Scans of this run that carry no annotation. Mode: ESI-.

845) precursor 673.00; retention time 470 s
[126.91, 23%] | [317.13, 13%] | [637.01, 19%] | [639.02, 13%] | [671.00, 22%] | [672.99, 100%]

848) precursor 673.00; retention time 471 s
[637.02, 40%] | [671.00, 33%] | [671.36, 16%] | [673.00, 100%]

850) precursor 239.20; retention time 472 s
[239.20, 100%]

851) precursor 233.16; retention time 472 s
[233.16, 100%]

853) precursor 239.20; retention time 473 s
[239.20, 100%]

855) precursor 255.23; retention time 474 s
[254.21, 12%] | [255.24, 100%]

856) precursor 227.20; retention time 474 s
[227.20, 100%]

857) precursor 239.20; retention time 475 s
[221.07, 100%] | [239.20, 91%]

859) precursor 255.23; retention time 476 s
[255.23, 100%]

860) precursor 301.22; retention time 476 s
[150.61, 40%] | [229.20, 48%] | [255.24, 100%] | [257.23, 68%] | [301.22, 50%]

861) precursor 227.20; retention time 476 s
[227.20, 100%]

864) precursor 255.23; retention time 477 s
[255.23, 100%]

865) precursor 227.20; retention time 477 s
[227.20, 100%]

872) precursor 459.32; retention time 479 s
[126.91, 14%] | [459.31, 100%]

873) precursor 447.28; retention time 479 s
[357.28, 37%] | [447.28, 100%]

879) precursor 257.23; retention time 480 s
[256.24, 100%]

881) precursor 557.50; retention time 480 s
[114.87, 2%] | [126.90, 1%] | [199.57, 1%] | [227.20, 100%] | [228.01, 1%] | [228.21, 24%] | [229.21, 2%] | [253.21, 1%] | [257.23, 1%] | [301.21, 2%] |
[301.22, 1%] | [557.83, 1%]

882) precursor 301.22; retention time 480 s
[135.12, 20%] | [141.10, 13%] | [149.13, 25%] | [163.15, 13%] | [178.09, 12%] | [203.18, 28%] | [217.12, 14%] | [218.12, 13%] | [229.19, 11%] | [229.20, 19%] |
[241.22, 14%] | [245.15, 15%] | [257.22, 19%] | [301.22, 100%]

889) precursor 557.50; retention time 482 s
[126.90, 2%] | [227.05, 2%] | [227.20, 100%] | [227.22, 4%] | [228.20, 9%] | [235.08, 1%] | [253.22, 3%] | [301.22, 3%] | [302.22, 2%] | [474.37, 2%] |
[557.85, 2%]

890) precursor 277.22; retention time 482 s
[277.22, 100%]

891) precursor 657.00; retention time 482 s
[126.90, 56%] | [621.03, 70%] | [657.00, 100%]

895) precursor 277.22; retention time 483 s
[277.21, 100%]

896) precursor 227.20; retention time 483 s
[209.19, 1%] | [227.20, 100%]

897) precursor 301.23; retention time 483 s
[163.08, 14%] | [229.20, 28%] | [255.23, 38%] | [257.23, 22%] | [301.22, 100%]

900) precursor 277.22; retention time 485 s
[259.21, 16%] | [277.22, 100%]

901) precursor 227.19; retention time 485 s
[114.03, 1%] | [125.71, 1%] | [219.47, 1%] | [226.83, 1%] | [227.17, 1%] | [227.20, 100%] | [227.22, 1%] | [227.53, 1%]

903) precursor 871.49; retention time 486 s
[126.91, 17%] | [551.28, 19%] | [871.49, 100%]

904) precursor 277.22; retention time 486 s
[205.20, 10%] | [277.22, 100%]

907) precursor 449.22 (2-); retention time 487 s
[449.33, 100%] | [449.72, 41%]

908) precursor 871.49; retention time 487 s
[126.90, 23%] | [255.23, 13%] | [869.48, 13%] | [871.49, 100%]

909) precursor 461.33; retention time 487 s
[461.33, 100%]

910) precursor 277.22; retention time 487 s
[205.20, 14%] | [277.22, 100%]

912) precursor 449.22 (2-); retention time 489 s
[363.18, 26%] | [407.26, 23%] | [433.26, 18%] | [447.27, 24%] | [449.33, 100%] | [452.34, 18%] | [745.10, 18%]

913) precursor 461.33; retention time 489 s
[281.25, 10%] | [461.33, 100%]

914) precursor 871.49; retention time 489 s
[126.90, 55%] | [801.68, 24%] | [869.47, 14%] | [871.46, 13%] | [871.49, 100%]

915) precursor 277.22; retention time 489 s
[277.22, 100%]

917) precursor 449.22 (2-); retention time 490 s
[126.91, 29%] | [447.27, 20%] | [449.34, 100%] | [801.48, 49%]

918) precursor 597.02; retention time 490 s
[126.91, 60%] | [191.08, 23%] | [559.04, 25%] | [561.04, 74%] | [563.04, 35%] | [595.01, 52%] | [597.02, 100%]

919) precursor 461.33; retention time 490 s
[444.35, 17%] | [461.33, 100%]

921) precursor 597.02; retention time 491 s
[126.91, 16%] | [472.24, 21%] | [533.35, 25%] | [561.04, 18%] | [563.02, 26%] | [595.02, 20%] | [597.02, 100%]

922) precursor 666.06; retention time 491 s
[126.90, 61%] | [666.06, 100%]

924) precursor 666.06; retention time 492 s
[126.91, 48%] | [666.06, 100%]

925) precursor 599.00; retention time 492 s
[525.06, 19%] | [527.06, 18%] | [561.03, 18%] | [563.02, 44%] | [563.04, 38%] | [564.03, 20%] | [565.02, 23%] | [597.02, 44%] | [599.01, 100%]

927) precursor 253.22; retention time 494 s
[119.03, 3%] | [253.22, 100%] | [253.42, 3%]

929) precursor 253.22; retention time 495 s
[188.13, 1%] | [253.22, 100%]

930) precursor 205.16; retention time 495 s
[189.13, 3%] | [205.16, 100%]

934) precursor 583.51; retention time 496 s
[126.90, 3%] | [252.31, 1%] | [253.22, 100%] | [254.22, 11%] | [255.23, 1%] | [277.22, 2%] | [473.78, 2%]

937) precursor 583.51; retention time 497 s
[126.91, 2%] | [253.22, 100%] | [254.22, 22%] | [255.22, 3%]

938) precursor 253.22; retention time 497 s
[210.54, 2%] | [253.22, 100%] | [253.59, 2%]

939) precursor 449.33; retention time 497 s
[363.18, 10%] | [449.33, 100%]

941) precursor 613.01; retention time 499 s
[114.93, 17%] | [116.92, 17%] | [126.90, 27%] | [253.22, 39%] | [503.08, 17%] | [541.06, 14%] | [543.06, 14%] | [575.04, 12%] | [576.04, 16%] | [577.03, 48%] |
[578.04, 14%] | [579.03, 16%] | [611.02, 22%] | [613.01, 100%]

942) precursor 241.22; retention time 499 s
[241.22, 100%]

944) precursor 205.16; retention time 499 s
[110.15, 2%] | [205.16, 100%]

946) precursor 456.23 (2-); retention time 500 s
[126.90, 82%] | [127.04, 75%] | [407.27, 100%]

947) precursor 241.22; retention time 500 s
[153.97, 13%] | [241.22, 100%]

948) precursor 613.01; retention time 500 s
[281.24, 19%] | [281.25, 17%] | [330.89, 16%] | [503.07, 20%] | [505.08, 18%] | [539.07, 19%] | [541.06, 13%] | [575.04, 14%] | [577.03, 80%] | [579.03, 56%] |
[611.01, 38%] | [613.01, 100%]

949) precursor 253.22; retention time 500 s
[235.21, 3%] | [240.44, 2%] | [253.22, 100%]

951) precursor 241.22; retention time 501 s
[241.22, 100%]

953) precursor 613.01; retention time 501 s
[281.25, 44%] | [305.19, 31%] | [503.09, 20%] | [533.35, 18%] | [541.05, 49%] | [543.05, 18%] | [575.04, 20%] | [577.04, 87%] | [611.02, 17%] | [613.01, 100%]

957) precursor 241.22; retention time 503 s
[241.22, 100%]

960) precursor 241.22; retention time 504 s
[241.22, 100%]

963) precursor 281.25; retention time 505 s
[281.25, 100%]

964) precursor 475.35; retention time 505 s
[255.23, 26%] | [475.35, 100%] | [475.39, 30%]

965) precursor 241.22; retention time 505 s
[241.22, 100%]

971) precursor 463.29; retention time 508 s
[303.23, 18%] | [463.29, 100%]

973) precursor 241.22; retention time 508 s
[241.22, 100%]

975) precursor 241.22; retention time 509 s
[223.21, 3%] | [241.22, 100%]

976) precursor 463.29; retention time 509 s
[126.91, 10%] | [463.29, 100%]

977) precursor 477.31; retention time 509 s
[126.91, 6%] | [477.28, 7%] | [477.30, 100%]

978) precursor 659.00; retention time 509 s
[126.91, 38%] | [623.02, 60%] | [657.00, 41%] | [659.00, 100%]

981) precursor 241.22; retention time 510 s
[240.50, 2%] | [241.22, 100%]

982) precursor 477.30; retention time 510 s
[126.90, 6%] | [389.26, 5%] | [477.30, 100%] | [477.34, 6%]

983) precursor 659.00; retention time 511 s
[126.90, 40%] | [585.05, 20%] | [625.02, 40%] | [657.00, 28%] | [658.99, 100%]

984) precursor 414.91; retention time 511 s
[126.91, 100%] | [414.91, 38%]

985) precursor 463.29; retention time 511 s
[126.90, 17%] | [463.29, 100%]

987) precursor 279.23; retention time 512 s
[190.58, 2%] | [279.23, 100%]

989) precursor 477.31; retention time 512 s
[126.90, 8%] | [477.31, 100%] | [477.35, 8%]

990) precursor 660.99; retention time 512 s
[126.91, 45%] | [353.31, 11%] | [407.27, 11%] | [623.01, 17%] | [625.01, 18%] | [626.02, 16%] | [658.99, 22%] | [660.96, 16%] | [660.99, 100%]

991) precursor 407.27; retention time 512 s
[389.26, 100%] | [390.26, 97%] | [391.26, 44%] | [407.27, 85%]

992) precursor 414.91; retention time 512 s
[126.90, 98%] | [253.22, 25%] | [398.33, 25%] | [414.91, 100%]

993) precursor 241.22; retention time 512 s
[241.22, 100%]

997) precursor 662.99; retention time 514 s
[126.91, 43%] | [532.36, 19%] | [599.72, 15%] | [625.02, 44%] | [626.02, 27%] | [627.02, 16%] | [660.99, 44%] | [662.98, 100%]

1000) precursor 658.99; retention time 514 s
[126.91, 55%] | [587.04, 19%] | [625.02, 20%] | [658.99, 100%]

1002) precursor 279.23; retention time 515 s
[273.89, 2%] | [279.23, 100%]

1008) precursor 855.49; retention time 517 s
[126.90, 41%] | [855.41, 10%] | [855.50, 100%]

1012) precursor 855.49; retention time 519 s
[126.91, 16%] | [299.20, 15%] | [855.49, 100%]

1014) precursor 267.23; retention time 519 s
[267.23, 100%]

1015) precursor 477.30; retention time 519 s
[477.31, 100%] | [477.36, 14%]

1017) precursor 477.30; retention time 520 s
[298.63, 2%] | [477.30, 100%] | [477.36, 14%]

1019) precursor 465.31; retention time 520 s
[389.26, 6%] | [407.27, 16%] | [465.30, 100%]

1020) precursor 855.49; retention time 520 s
[126.90, 15%] | [255.24, 8%] | [855.28, 8%] | [855.49, 100%]

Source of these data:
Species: Asparagopsis taxiformis
MS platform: Bruker timsTOF
Study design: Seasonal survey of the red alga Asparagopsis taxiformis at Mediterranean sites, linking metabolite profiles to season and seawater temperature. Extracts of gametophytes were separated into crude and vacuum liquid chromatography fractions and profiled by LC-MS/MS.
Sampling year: 2022
Time: Winter
Material: gametophyte thalli
This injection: fractiontype: H'
Study: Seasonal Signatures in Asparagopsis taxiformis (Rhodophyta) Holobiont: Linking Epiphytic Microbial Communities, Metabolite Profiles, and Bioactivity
